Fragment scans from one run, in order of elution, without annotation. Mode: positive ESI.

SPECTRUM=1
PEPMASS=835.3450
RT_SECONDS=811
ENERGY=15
831.6451|100
780.5016|61
802.1609|60
826.7810|59
768.5327|56
655.3866|55
809.1191|54
129.1016|52
282.0508|50
223.0822|44
281.0490|44
120.0808|42
827.5613|40
677.4583|39
221.0822|38
726.3460|35
806.3958|35
832.2068|35
136.0765|34
355.0674|33
356.0642|33
725.8485|33
818.2616|33
357.0658|32
771.1583|32
110.0725|32
807.7899|32
356.0737|31

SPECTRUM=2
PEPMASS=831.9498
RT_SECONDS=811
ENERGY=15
355.0695|100
281.0506|69
129.1014|43
110.0710|35
221.0856|32
356.0711|25
266.9979|22
100.9992|18
803.9297|15
341.0139|14
800.1336|13
813.7027|12
684.1704|12
760.0122|12
268.9964|11
746.1442|11
802.6425|11
823.6562|10
773.8915|10
400.9865|10
704.6025|10
815.3988|10
235.1206|10
721.3655|10
808.5201|10
136.0777|10
753.2409|10
356.0614|10

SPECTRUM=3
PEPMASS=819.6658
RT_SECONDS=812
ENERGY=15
129.1012|100
110.0715|63
803.0970|51
809.3986|36
780.9313|36
710.3663|33
817.8211|33
813.1652|31
816.1312|31
781.0610|31
797.6176|31
700.9249|31
808.8636|31
810.0798|30
226.1186|30
382.1370|29
459.2448|29
679.6691|29
797.3804|29
731.7751|28
793.0996|27
812.6536|26
240.1350|26
818.1241|25
771.6300|25
120.0790|25
734.8757|25
615.2721|24

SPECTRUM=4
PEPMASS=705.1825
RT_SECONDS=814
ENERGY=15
705.1832|100
104.9445|2
425.2626|2
694.6533|2
156.0600|2
703.4222|2
586.2900|2
645.1657|2
166.9112|1
507.3013|1
129.1020|1
237.1365|1
110.0701|1
111.9523|1
198.1196|1
682.1092|1
167.2123|1
152.1692|1
298.0482|1
149.9339|1
195.7733|1
690.8653|1
154.1056|1
141.1655|1
167.0082|1
408.8528|1
553.7574|1
408.3351|1

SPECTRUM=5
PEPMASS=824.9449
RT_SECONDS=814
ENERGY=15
801.9335|100
129.1015|89
130.0519|65
110.0711|59
120.0806|58
815.9702|47
788.6943|46
812.5203|43
815.3696|40
565.9548|37
809.7606|37
101.0721|37
136.0627|35
736.3721|35
768.0908|35
419.8651|32
793.6667|32
129.0669|32
689.1995|32
736.8629|31
790.0015|31
781.6456|31
795.2317|30
562.4662|30
735.8460|30
213.0856|29
785.2174|29
226.1200|28

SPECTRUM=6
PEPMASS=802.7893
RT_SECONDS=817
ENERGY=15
110.0721|100
129.1025|58
783.3715|24
130.0498|23
792.2393|22
750.3995|18
759.8851|18
722.6187|17
756.6188|17
226.1139|16
801.0295|15
730.3418|15
799.0618|14
169.0975|14
774.8821|14
742.3954|14
754.8525|14
173.1292|13
735.6537|13
788.6887|13
771.8801|13
785.6387|12
111.0753|12
749.1240|12
201.1241|12
711.1068|12
740.3668|12
444.2275|12

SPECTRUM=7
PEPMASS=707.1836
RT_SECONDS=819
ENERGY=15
707.1849|100
102.9697|14
126.0549|10
161.9607|9
143.1616|6
129.1037|6
264.0529|6
110.0722|5
106.0021|5
500.9254|5
134.0047|5
200.2478|5
144.8341|5
191.2267|5
135.9944|5
141.9791|5
167.2096|4
138.0542|4
353.1388|4
331.1100|4
691.4697|4
140.9352|4
136.0743|4
184.1150|4
332.9852|4
205.1220|4
250.9908|4
111.0855|4

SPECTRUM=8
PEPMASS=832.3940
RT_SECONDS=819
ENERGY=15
355.0711|100
110.0720|59
355.0642|50
281.0547|45
281.0476|44
221.0851|40
147.0657|40
822.4358|35
130.0505|34
129.1015|32
356.0651|29
830.8169|28
266.9956|25
341.0161|25
282.0483|24
808.7095|24
136.0608|22
830.5487|21
167.0813|21
819.2432|20
221.0798|18
235.1167|18
829.9404|18
207.0338|18
761.5202|17
802.9359|17
222.0807|17
734.0013|17

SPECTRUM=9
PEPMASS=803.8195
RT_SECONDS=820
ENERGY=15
129.1024|100
800.3182|87
110.0715|80
748.2855|48
774.3865|42
785.3871|37
797.7180|32
185.0927|26
801.2647|24
757.3429|23
195.0893|21
715.3524|21
231.0448|20
668.8354|20
785.6967|20
235.1234|20
776.3498|19
763.3702|19
324.1534|19
110.0622|18
136.0747|18
656.7332|18
638.3636|18
695.6199|18
139.0890|18
346.1364|18
767.3997|17
776.7115|17

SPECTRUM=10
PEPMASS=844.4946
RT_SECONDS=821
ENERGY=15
129.1028|100
837.7221|72
793.3856|50
147.0773|49
110.0737|48
826.0222|47
130.0509|45
256.1272|42
819.2684|42
768.0297|41
110.0701|41
772.5836|41
841.8055|41
590.3595|40
104.0528|38
762.1415|38
765.0020|38
810.2463|38
812.8380|36
829.8633|36
169.1374|36
195.1139|36
837.8474|35
833.1344|35
763.3055|32
793.0352|32
835.4753|32
817.9768|31

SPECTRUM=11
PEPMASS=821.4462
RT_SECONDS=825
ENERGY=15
110.0707|100
130.0512|43
796.3896|36
815.9078|36
129.1023|33
736.5096|32
819.8631|31
813.9100|30
772.4878|30
169.1333|29
804.8672|27
816.6823|26
689.2061|26
780.6349|26
807.3949|26
578.4339|25
807.6132|25
227.1040|25
794.5548|25
199.0709|24
668.8302|24
809.9307|24
688.2109|23
749.5275|23
811.3246|22
819.3868|22
675.7945|22
629.1879|21

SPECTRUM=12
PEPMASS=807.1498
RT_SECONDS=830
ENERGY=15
129.1025|100
110.0716|68
775.4534|35
197.1285|33
637.7068|29
788.1574|29
689.2100|29
801.0545|27
804.5223|24
130.0495|23
761.3942|23
186.0887|23
701.3193|23
800.1434|22
785.1257|21
799.2438|21
723.4346|20
678.3195|19
406.1776|19
605.3145|19
796.6274|19
668.3422|18
747.3446|18
770.1717|18
726.5714|18
759.3824|18
231.1234|17
564.2771|17

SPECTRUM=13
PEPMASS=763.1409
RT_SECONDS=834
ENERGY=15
110.0716|100
129.1028|92
130.0495|48
197.1281|19
756.7139|16
755.4234|16
186.1241|15
235.1200|15
444.2243|14
181.0618|14
231.0453|13
240.1351|13
231.1243|13
714.4148|13
169.0615|13
257.1393|12
218.1115|11
101.0696|11
426.2147|11
237.1337|10
147.0768|10
761.3409|10
203.1034|10
209.0912|10
713.9359|10
195.0890|9
719.3198|9
695.0996|9

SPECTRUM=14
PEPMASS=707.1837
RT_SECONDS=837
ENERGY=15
707.1841|100
129.1024|1
676.8232|1
705.1795|1
669.4620|1
705.1929|1
110.0717|1
432.9391|1
647.1646|1
494.7288|1
208.1052|1
667.8340|1
230.1129|1
621.2532|1
556.8300|1
585.2631|1

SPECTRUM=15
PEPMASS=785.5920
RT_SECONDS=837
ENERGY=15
110.0714|100
129.1028|100
184.0740|91
722.6057|60
693.6888|57
671.4492|53
773.7490|43
774.7937|42
197.1261|42
235.1208|39
733.7342|38
758.5812|38
779.6359|38
553.7506|38
782.4185|37
400.6648|36
765.3746|35
737.1000|35
739.2706|34
650.6810|33
739.6537|32
776.3624|31
780.1391|31
147.0749|31
581.3099|30
641.6591|30
780.4213|29
713.3633|29

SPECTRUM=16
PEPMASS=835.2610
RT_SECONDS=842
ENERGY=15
110.0715|100
129.1024|83
355.0677|67
800.7683|60
803.3783|57
795.0131|54
707.1089|51
785.4024|48
169.1340|40
656.0355|38
767.8055|37
821.4479|36
805.1794|31
209.0538|31
660.2977|31
815.1300|30
221.0845|30
131.0514|30
610.7707|30
226.1183|30
221.1062|29
173.1324|29
396.1667|28
510.6192|28
780.6412|28
816.4000|28
816.6246|28
216.1033|28

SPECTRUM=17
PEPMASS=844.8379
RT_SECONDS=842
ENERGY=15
129.1025|100
798.9547|70
842.4798|60
110.0713|59
839.5104|52
839.3794|48
831.8771|45
823.6346|43
816.4434|41
741.7765|37
754.1395|35
740.5344|35
781.7890|33
227.1049|33
840.6383|33
812.0672|32
831.2775|32
120.0785|30
715.9095|29
741.1864|28
822.4122|27
235.1149|27
798.3989|27
826.7055|27
839.8527|26
626.3151|26
811.9597|26
819.1526|26

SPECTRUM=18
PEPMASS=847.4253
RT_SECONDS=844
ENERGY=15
110.0712|100
838.1128|86
120.0806|76
129.1048|68
129.1010|64
799.3669|63
130.0492|61
455.9147|59
816.2487|57
811.8036|49
841.3140|49
155.0837|48
844.3373|47
136.0761|46
832.8885|46
720.6134|42
735.2486|42
492.2511|42
826.8149|41
841.2882|40
832.4179|39
231.1246|38
831.6893|37
183.1462|37
840.5939|36
755.8678|34
614.6559|34
842.8246|34

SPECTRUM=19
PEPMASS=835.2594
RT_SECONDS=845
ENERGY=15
355.0675|100
129.1032|99
811.8319|98
831.7272|94
820.4891|93
110.0738|90
695.4728|88
130.0482|83
800.5706|77
120.0813|76
751.2173|73
281.0487|72
738.6480|71
735.4285|70
795.9814|69
823.4931|68
818.3788|68
110.0702|67
823.9485|66
136.0748|63
623.2962|60
781.8875|60
811.3770|58
831.0853|56
235.1174|54
811.2672|54
807.8804|51
244.0940|50

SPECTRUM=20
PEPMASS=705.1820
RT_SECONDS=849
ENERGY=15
705.1821|100
695.1567|1
298.1997|1

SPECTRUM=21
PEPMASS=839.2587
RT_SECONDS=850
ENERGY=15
129.1022|100
803.7600|93
834.2125|90
828.1113|72
110.0719|65
726.5609|60
821.1530|58
800.2878|52
726.9234|48
825.4029|47
800.3864|46
807.9361|44
755.3059|43
832.4604|42
136.0771|40
557.8849|36
789.2182|34
762.3984|33
815.0423|32
833.0263|32
251.1507|32
818.4078|31
813.5146|31
145.0587|31
752.3713|30
830.4526|30
832.4038|29
120.0803|29

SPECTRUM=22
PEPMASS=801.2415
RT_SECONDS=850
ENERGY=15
129.1033|100
110.0719|88
120.0793|63
739.9774|35
745.2266|35
769.6720|34
752.2429|32
773.8790|30
794.7063|30
701.3779|30
772.4700|30
766.0599|30
235.1223|29
556.8011|28
677.6786|28
187.0721|27
731.5083|27
799.4471|26
798.3732|26
709.9226|25
767.6181|25
762.0688|24
748.6645|24
783.3800|24
231.0434|24
742.5573|23
645.3460|23
729.6899|22

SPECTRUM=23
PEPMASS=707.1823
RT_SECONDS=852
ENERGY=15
707.1891|100
707.1749|98
133.8822|11
158.1832|10
129.1027|8
100.0981|8
299.2801|8
185.7982|7
110.0727|7
107.9752|7
150.8940|7
197.0475|7
194.8935|6
404.4131|6
107.8532|6
288.9087|6
109.0996|6
211.9022|5
128.0894|5
133.9205|5
145.8917|5
587.2872|5
182.8985|5
115.8603|5
623.2416|5
259.9487|5
367.1075|5
672.2786|5

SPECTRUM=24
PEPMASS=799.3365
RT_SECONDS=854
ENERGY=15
129.1011|100
110.0705|87
197.0383|86
130.0505|62
774.9574|49
791.4829|46
703.7589|45
602.1442|41
120.0798|40
777.8880|38
783.3466|36
195.1128|33
725.1665|32
738.1545|32
762.4388|31
763.7015|31
767.1461|31
749.0427|30
788.9887|30
776.1856|30
618.5635|30
620.9412|28
129.1053|28
689.5868|27
385.2152|27
693.5908|27
705.3500|27
244.1295|27

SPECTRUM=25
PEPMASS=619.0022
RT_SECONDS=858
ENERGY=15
619.0016|100
613.6630|22
218.1064|22
129.1027|21
409.9201|19
558.1957|16
490.3327|16
514.1169|16
329.6856|14
581.6498|13
347.6733|13
556.1531|13
601.6612|12
592.9830|12
613.3038|12
226.1251|12
435.2837|12
141.0674|12
226.1194|11
565.2457|11
590.6066|11
112.0882|10
605.3267|10
595.9088|10
612.3701|10
602.3158|9
127.0896|9
185.0963|9

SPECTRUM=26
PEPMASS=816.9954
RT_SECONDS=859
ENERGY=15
129.1026|100
780.8840|63
809.3718|60
806.4283|58
110.0713|52
120.0813|50
810.4221|40
223.1119|39
185.0909|38
814.6559|38
793.4114|37
815.2696|36
813.8917|35
769.4108|34
169.0975|32
790.3818|31
798.6812|31
167.0961|30
787.3967|30
805.5049|29
575.9438|29
796.6446|29
720.0732|28
201.1244|28
784.4989|28
770.0666|27
715.1133|25
804.6366|25

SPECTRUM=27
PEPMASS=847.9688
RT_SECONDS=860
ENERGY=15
129.1027|100
110.0717|95
788.7542|81
120.0810|78
835.2672|77
713.7260|71
811.4355|64
820.4142|60
842.5533|58
771.3199|57
840.8210|54
155.0804|54
705.3537|54
842.8705|53
814.2064|52
829.5594|50
797.8179|48
820.2128|46
803.5167|46
755.3752|46
832.8093|45
779.8489|45
829.8095|43
825.1730|42
806.5318|41
136.0741|41
754.7385|41
845.9957|40

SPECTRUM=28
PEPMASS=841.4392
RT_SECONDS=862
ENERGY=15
129.1019|100
835.4480|54
110.0712|54
120.0816|52
769.5085|51
821.8733|50
830.4269|49
722.7643|47
725.3843|43
820.5573|41
811.9192|41
155.0825|39
285.1369|38
791.1855|37
786.8297|37
833.9412|37
807.2277|35
813.3854|35
827.3985|35
782.0054|35
782.6121|35
752.3682|34
812.2170|34
829.9101|33
839.4160|33
239.1088|33
596.5797|33
796.0397|32

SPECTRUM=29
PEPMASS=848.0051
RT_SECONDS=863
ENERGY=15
843.0336|100
110.0701|91
129.1024|84
821.9512|79
799.1444|65
750.1104|57
825.6871|50
424.8506|47
839.2853|43
827.9902|40
136.0742|40
771.4037|40
826.4399|40
159.0933|38
725.7747|38
767.7667|37
825.7691|36
812.8633|36
828.3234|35
813.6022|35
809.4069|35
832.6511|34
707.7064|33
837.9327|33
794.5205|32
847.9988|32
807.4104|31
827.1028|31

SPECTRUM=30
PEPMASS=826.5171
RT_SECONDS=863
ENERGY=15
129.1025|100
763.6944|48
136.0762|41
681.3485|36
110.0737|35
110.0701|35
807.1780|34
763.8995|34
782.5437|33
772.6589|32
799.8867|31
809.4521|29
764.9570|28
816.4127|28
787.0930|28
763.6544|27
742.1310|27
141.1026|27
673.3227|27
817.2461|27
748.2703|27
813.5925|27
819.5683|26
772.4153|25
791.8831|24
413.2046|24
765.3701|23
227.0667|23

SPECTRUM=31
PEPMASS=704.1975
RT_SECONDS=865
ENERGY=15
704.1976|100
483.1093|33
584.1567|11
484.1133|5
485.1122|5
270.9660|5
129.1021|4
106.0412|4
100.8895|4
551.6303|3
134.1504|2
289.1767|2
305.7029|2
102.8755|2
124.0654|2
273.1391|2
443.0091|2
216.1577|2
212.7494|2
109.9927|2
158.8369|2
216.8240|2
102.1392|2
110.9336|2
174.1410|2
402.4694|2
425.1967|2
161.9409|2

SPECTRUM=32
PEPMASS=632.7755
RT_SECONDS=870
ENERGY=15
632.7739|100
624.2617|46
566.7520|26
575.7510|16
624.7638|16
359.1645|15
139.9769|15
126.8754|15
105.8548|15
167.0720|14
155.1020|13
145.0955|12
567.2466|12
576.2561|11
262.2580|11
210.8926|11
123.8555|11
201.8781|11
140.1762|10
172.2000|10
143.9867|10
165.8224|9
226.2409|9
196.2139|9
531.2646|9
509.7379|9
319.9320|9
142.8508|9

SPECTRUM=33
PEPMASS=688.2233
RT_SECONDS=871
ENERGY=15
467.1367|100
688.2262|40
468.1415|17
347.0956|13
568.1822|12
305.0820|10
407.1129|8
129.1029|5
527.1574|5
468.1331|5
647.0303|4
120.0810|4
300.2375|4
671.8948|4
509.1477|3
115.0857|3
450.7525|3
590.3453|2
544.2193|2
326.0952|2
685.7622|2
273.8636|2
663.3665|2
569.1767|2
469.1444|2
657.6207|2
565.1158|2
110.0709|2

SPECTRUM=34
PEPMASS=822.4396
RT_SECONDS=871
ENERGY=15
129.1024|100
120.0821|53
136.0757|47
110.0729|40
722.5349|39
718.6685|38
745.4163|32
811.8481|32
169.0976|31
256.9372|31
675.5336|29
812.7114|29
817.2562|27
820.1725|26
805.1812|25
797.3839|24
819.9287|24
713.3588|23
805.1618|23
738.7142|23
711.3765|22
782.0672|21
743.3815|21
819.4507|20
782.1307|20
786.0858|20
249.1584|20
784.0157|20

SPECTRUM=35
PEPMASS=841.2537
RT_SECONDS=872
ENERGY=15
136.0752|100
839.3466|93
110.0714|65
829.9953|56
841.2610|55
834.3013|54
809.4170|53
839.1602|48
129.1057|47
832.4152|41
159.0911|41
802.4848|40
836.6701|40
129.1001|38
838.8521|37
827.9796|36
824.7681|33
630.5910|33
715.8257|33
818.8705|33
127.0860|32
801.2248|32
137.0775|32
732.3672|32
838.9349|32
839.4033|30
789.0995|29
433.2346|29

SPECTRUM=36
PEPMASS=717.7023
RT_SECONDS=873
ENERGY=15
717.6984|100
233.0397|79
129.1019|78
110.0713|60
240.8501|25
107.8636|23
259.8007|23
173.0056|22
555.5375|22
651.5856|21
229.7471|21
192.1785|20
226.1152|20
112.0955|20
712.3698|20
248.7983|19
154.8338|18
598.0389|18
130.0865|18
566.2742|18
128.9343|18
209.0934|17
310.7072|17
616.4051|17
124.9219|17
185.0916|16
104.1019|16
508.7110|16

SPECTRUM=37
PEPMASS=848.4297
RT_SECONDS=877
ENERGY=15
527.1555|100
347.0968|85
509.1479|73
110.0725|63
791.2332|58
129.1016|44
120.0796|43
791.2551|42
689.2026|39
837.5828|34
797.8972|34
818.7571|31
717.6085|30
764.8833|28
840.7538|27
130.0500|27
808.0663|27
136.0780|26
835.2729|26
830.7821|26
829.5344|25
365.1041|24
848.4345|24
186.0885|24
792.2363|23
792.7690|23
831.4020|23
671.1937|22

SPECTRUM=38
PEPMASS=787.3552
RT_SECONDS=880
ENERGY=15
129.1013|100
751.3334|76
110.0735|66
783.8652|58
136.0744|57
120.0801|53
728.8790|49
702.3796|47
776.3569|45
663.9589|42
735.0369|42
184.0733|42
729.8932|39
373.1907|39
756.5696|39
762.1360|38
768.6298|38
768.0545|37
774.2024|37
765.8143|37
667.1382|36
753.3503|36
155.0834|35
766.3577|35
287.8076|34
624.3466|34
751.8397|34
723.4115|33

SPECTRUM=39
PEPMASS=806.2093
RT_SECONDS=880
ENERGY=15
737.3545|100
120.0816|89
129.1026|84
110.0702|66
136.0770|59
741.9773|55
800.8508|48
712.0588|45
804.0950|44
451.2375|42
803.4089|42
741.8313|42
129.0664|41
753.1517|41
763.4094|40
770.0252|39
747.8856|39
798.5128|39
434.2362|38
484.2464|38
704.3566|38
797.2553|38
614.6910|37
647.8081|36
753.9825|36
130.0508|35
185.0587|35
793.8892|35

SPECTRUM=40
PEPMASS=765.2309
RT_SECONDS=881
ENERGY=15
120.0807|100
129.1027|90
110.0714|84
711.3517|74
719.8643|67
129.0992|41
533.3264|41
735.7919|40
665.1615|38
765.2341|37
687.6653|37
754.7184|36
707.3888|34
728.5698|33
736.7147|33
750.1138|33
261.1246|32
751.3339|32
187.1439|32
165.0657|30
136.0746|30
709.9974|30
167.0809|29
706.3115|29
761.6695|29
260.1067|29
701.4758|28
578.3311|28

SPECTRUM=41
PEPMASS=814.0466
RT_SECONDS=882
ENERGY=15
178.0097|100
129.1012|95
110.0711|90
793.7236|69
183.0281|64
794.3740|60
809.6901|60
129.1050|59
261.1437|59
807.1533|59
737.3072|50
809.5311|50
684.3159|48
107.0615|46
764.8113|46
679.1084|45
440.5311|44
226.1197|40
790.8522|40
135.9992|39
268.3105|39
100.0872|39
798.5740|39
139.0852|39
313.0021|39
686.3563|39
748.1259|38
136.0744|37

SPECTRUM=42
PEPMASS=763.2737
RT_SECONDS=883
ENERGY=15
110.0718|100
763.2642|90
120.0815|86
129.1031|77
130.0500|77
722.4700|62
181.9037|53
742.3803|52
744.3991|51
159.0913|48
759.2006|46
755.6637|45
755.3189|44
136.0739|44
759.2486|41
761.3942|39
722.1954|39
169.0607|38
226.1513|37
712.3749|35
759.2787|34
704.4086|34
138.0663|33
694.4900|33
209.1351|32
757.3640|32
657.2649|32
711.7012|32

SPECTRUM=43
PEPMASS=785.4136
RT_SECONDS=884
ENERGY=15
184.0726|100
695.9728|95
129.1011|80
763.7015|74
717.5127|70
120.0789|67
110.0716|65
387.1853|65
683.4366|63
650.8241|62
664.6995|59
740.8456|55
773.2480|52
776.3951|52
129.1051|51
739.2266|51
773.9014|50
387.1968|49
761.4364|49
767.4940|49
136.0754|48
688.6963|47
783.7734|47
686.3353|47
348.0652|46
474.9256|45
750.1676|44
679.4995|44

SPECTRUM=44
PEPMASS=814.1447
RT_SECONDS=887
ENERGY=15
129.1017|100
120.0804|52
686.5767|38
686.3729|38
799.2805|34
789.2428|32
779.9258|31
764.9484|29
136.0747|28
644.3477|28
169.0878|27
774.0363|27
188.9179|24
805.8557|21
763.6815|20
169.1331|20
123.9481|20
194.1285|19
199.1067|19
781.8359|19
720.9911|19
209.0927|19
687.3654|19
720.6012|19
706.5793|18
814.1458|18
804.4454|18
790.7592|18

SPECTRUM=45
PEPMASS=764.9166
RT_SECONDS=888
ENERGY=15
764.9196|100
129.1020|33
110.0717|23
612.3798|19
120.0823|17
749.2643|14
136.0754|14
762.0981|13
762.0784|13
574.3328|13
728.7758|10
692.3734|10
665.8182|9
732.3798|9
752.6683|9
212.1040|9
708.0623|9
656.6996|8
101.0713|8
754.5952|8
639.7469|8
750.4074|8
708.0443|7
126.0544|7
759.2406|7
696.9976|7
129.0671|7
746.2228|7

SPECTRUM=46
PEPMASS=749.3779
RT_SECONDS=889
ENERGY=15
129.1028|100
136.0748|53
120.0825|47
724.9781|43
682.9899|43
704.3560|42
657.5228|41
644.8542|33
601.1440|32
645.6993|31
729.1527|31
644.3438|30
634.6808|30
738.5250|28
201.1227|27
518.5331|27
511.9736|26
226.1200|26
712.6564|26
199.1059|25
736.3787|25
711.7198|25
703.6545|24
582.2842|23
708.1420|23
678.5994|23
720.1870|23
737.8483|23

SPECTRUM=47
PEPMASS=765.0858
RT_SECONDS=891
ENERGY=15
765.0847|100
129.1026|39
149.9783|23
739.9011|18
213.1226|18
110.0725|16
168.1711|16
746.0096|14
129.0987|14
756.0236|14
758.1226|13
749.9862|13
747.1127|13
185.1035|13
758.4211|13
129.9093|12
496.2759|12
331.1597|12
278.1991|12
762.2386|12
136.0745|12
617.6440|12
759.4249|12
689.0482|12
720.2316|11
737.9072|11
120.0786|11
105.0978|11

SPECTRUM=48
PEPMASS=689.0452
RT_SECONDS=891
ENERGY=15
129.1021|100
120.0808|43
686.5659|30
136.0749|26
686.7764|22
138.0547|21
686.3701|20
644.3408|19
226.1175|18
682.9577|17
663.3699|15
687.3255|14
201.1246|14
627.1465|14
686.5756|14
155.0815|12
686.9650|12
583.8196|12
686.1805|12
169.1325|12
126.0550|12
634.6627|12
686.6674|11
687.1762|11
577.0838|11
171.1127|11
583.2692|11
209.0879|11

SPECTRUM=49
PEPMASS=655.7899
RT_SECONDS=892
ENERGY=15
129.1042|100
619.6318|40
163.0476|38
588.3184|38
130.0505|35
533.7312|34
195.1153|33
635.3091|33
130.0797|33
612.3764|33
639.3956|33
292.1723|32
185.0925|31
200.0658|31
172.0608|30
183.1259|30
618.6395|30
315.1674|30
326.9658|29
558.2939|28
183.1107|27
322.1826|27
335.1781|27
548.4997|27
239.1520|27
612.3660|27
271.1809|26
140.0813|26

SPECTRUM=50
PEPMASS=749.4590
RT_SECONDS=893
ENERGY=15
120.0804|100
129.1015|97
729.3890|39
687.3636|34
691.6877|32
226.1215|32
136.0759|31
644.8505|30
663.3660|29
747.3392|28
696.0809|26
138.0533|26
662.5149|25
226.1568|25
713.3912|24
709.1227|23
675.1360|23
688.0731|23
198.1268|23
686.3591|23
644.3513|22
657.7720|22
716.0514|21
612.2743|21
687.9838|21
628.7583|20
574.3174|20
688.8167|20

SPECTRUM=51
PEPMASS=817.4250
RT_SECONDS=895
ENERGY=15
129.1016|100
757.5671|68
805.0606|57
817.4149|41
803.8035|39
746.2138|38
770.2708|35
814.8703|34
746.3074|34
807.3774|32
814.1885|31
105.8493|30
136.1367|29
134.8855|28
773.1627|27
120.0826|27
815.8643|27
804.4996|27
170.9098|26
136.0775|26
644.3475|25
130.0806|25
469.0351|25
765.0891|24
787.7734|24
140.0886|24
379.0399|24
775.2891|23

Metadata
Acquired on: Waters SYNAPT G2-S
